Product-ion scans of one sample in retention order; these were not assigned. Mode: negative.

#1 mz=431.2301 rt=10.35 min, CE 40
62.9465 45
103.0395 45
125.0975 74
129.9140 39
187.0981 100
219.8031 42
224.1707 41
250.9130 39
330.0072 41
431.2320 66

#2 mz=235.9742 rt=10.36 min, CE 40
59.0140 100
60.0174 2
191.9847 8
208.9512 3
235.9743 5

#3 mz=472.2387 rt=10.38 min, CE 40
50.5883 87
71.0820 75
90.0657 75
107.2966 100
118.7150 78
168.6528 77
216.3910 89
393.6151 86
394.2592 95
449.5540 86

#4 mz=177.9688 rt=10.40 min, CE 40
55.1982 5
59.0140 100
73.0790 5
90.9245 5
116.6245 5

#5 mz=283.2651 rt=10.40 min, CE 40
99.9615 1
205.8560 1
283.2652 100

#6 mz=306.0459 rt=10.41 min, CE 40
85.9822 29
174.0245 88
175.0212 82
216.1173 30
224.7476 30
230.2345 33
288.0363 100
302.3006 47
306.0461 37

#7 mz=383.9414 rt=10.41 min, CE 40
59.0140 100
92.1278 20
114.0238 20
235.9756 52

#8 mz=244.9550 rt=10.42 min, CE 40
142.9255 100
143.9255 8
202.9862 3
244.9554 51

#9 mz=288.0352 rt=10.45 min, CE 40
59.0142 84
142.9252 55
212.2426 47
288.0356 100

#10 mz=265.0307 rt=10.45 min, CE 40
90.0412 13
131.0140 29
133.0099 100
142.9255 39
220.9036 18
221.0252 27
265.0319 20

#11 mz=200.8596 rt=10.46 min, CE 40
59.0141 8
99.9262 100
99.9472 1
100.9265 3
200.8598 66

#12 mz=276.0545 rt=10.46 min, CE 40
52.0318 20
88.0715 21
130.0177 100
131.0141 90
131.9718 21
142.9249 29
145.0301 42
226.8870 23
232.0472 24
276.0536 52

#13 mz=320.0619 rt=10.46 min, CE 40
51.4543 81
52.5669 97
52.7148 92
56.3439 87
59.4453 97
75.8832 80
85.6247 94
90.1955 88
98.5600 84
99.9249 86
114.1750 97
126.1906 100
138.6627 94
166.9508 86

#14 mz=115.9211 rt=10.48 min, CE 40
99.9261 40
100.9263 1
115.9211 100

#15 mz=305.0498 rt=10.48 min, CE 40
73.0094 29
101.1396 38
174.0247 100
287.0401 79
288.2884 36

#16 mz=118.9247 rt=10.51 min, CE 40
99.9262 2
101.9243 5
118.9247 100

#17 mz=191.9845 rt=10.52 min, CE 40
59.0141 100
64.8160 3
82.7291 3
101.3144 4
107.9269 5
110.8195 3
147.3052 3

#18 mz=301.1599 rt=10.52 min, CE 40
55.0323 20
199.8515 100
200.8517 54
201.8516 21
224.8138 20
231.2753 19

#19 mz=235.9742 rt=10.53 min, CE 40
59.0140 100
60.0174 2
191.9846 8
208.9511 3
235.9741 4

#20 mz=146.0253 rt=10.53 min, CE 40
52.5235 6
146.0253 100

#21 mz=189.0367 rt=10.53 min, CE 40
56.2058 46
99.9270 79
114.1805 47
115.4152 44
115.9215 100
136.2700 60

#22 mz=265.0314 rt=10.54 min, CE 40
131.0139 33
133.0098 100
137.9849 15
142.9255 61
220.9039 17
221.0249 34
265.0302 33

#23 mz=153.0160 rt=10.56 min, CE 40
73.0739 6
87.1209 6
133.0096 100
137.1209 5
139.1358 5
153.0167 14

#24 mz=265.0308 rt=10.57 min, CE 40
131.0141 27
133.0096 100
138.1020 10
142.9257 38
220.9018 13
221.0255 25
265.0316 36

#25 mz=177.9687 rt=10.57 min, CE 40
59.0141 100
61.2156 4
83.8141 4
86.0469 5
91.4338 4
96.9109 5

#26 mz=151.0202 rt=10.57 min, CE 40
129.9248 8
131.0143 100
132.0132 32
136.0172 31
151.0215 13

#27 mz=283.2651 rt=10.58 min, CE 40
283.1684 1
283.2650 100
283.3025 1
283.3405 1

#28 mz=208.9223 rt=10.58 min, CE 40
59.0141 25
97.1068 14
100.0215 13
178.9110 100
208.9225 26

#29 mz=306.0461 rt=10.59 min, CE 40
174.0239 59
175.0209 67
244.0269 31
248.9918 26
288.0356 100
306.0462 33

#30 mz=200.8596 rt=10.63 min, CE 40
59.0141 6
99.9262 100
100.9264 3
200.8597 68

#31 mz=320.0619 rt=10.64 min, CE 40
51.4884 92
70.8339 96
91.9126 83
96.4806 100
134.8263 90

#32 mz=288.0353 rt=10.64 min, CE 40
53.0319 27
59.0140 50
88.0446 29
123.1303 28
288.0363 100

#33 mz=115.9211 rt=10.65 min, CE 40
99.9261 41
100.9263 1
115.9210 100

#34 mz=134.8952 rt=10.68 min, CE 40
99.9262 5
100.9267 1
134.8951 100

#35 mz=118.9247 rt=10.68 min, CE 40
99.9261 2
101.9243 4
101.9308 1
118.9247 100

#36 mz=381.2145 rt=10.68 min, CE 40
59.0139 100
80.2178 31
256.7791 31
287.7483 34

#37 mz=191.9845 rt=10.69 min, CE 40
59.0141 100
89.5625 3
106.5424 3
107.9264 5
114.1791 3
172.9568 5
179.6358 3

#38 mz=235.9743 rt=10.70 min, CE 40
59.0140 100
60.0174 2
191.9845 8
208.9510 3
235.9742 5

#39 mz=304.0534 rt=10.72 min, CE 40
118.0215 69
136.8526 69
174.0229 100
185.2242 68
277.0708 73
286.0421 73

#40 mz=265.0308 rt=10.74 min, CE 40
131.0143 17
133.0097 100
142.9257 43
221.0237 21
223.7971 11
265.0345 26

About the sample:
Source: Mus musculus
MS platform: Thermo Q Exactive HF hybrid Orbitrap
Material: anterior cingulate cortex
Genotype: Shank3b knockout
Sample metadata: treatment: KO; sample source: Anterior Cingulate Cortex; chromatography: Reversed phase; Thermo Hypersil GOLD aQ (100 x 2.1mm,1.9um)
Title: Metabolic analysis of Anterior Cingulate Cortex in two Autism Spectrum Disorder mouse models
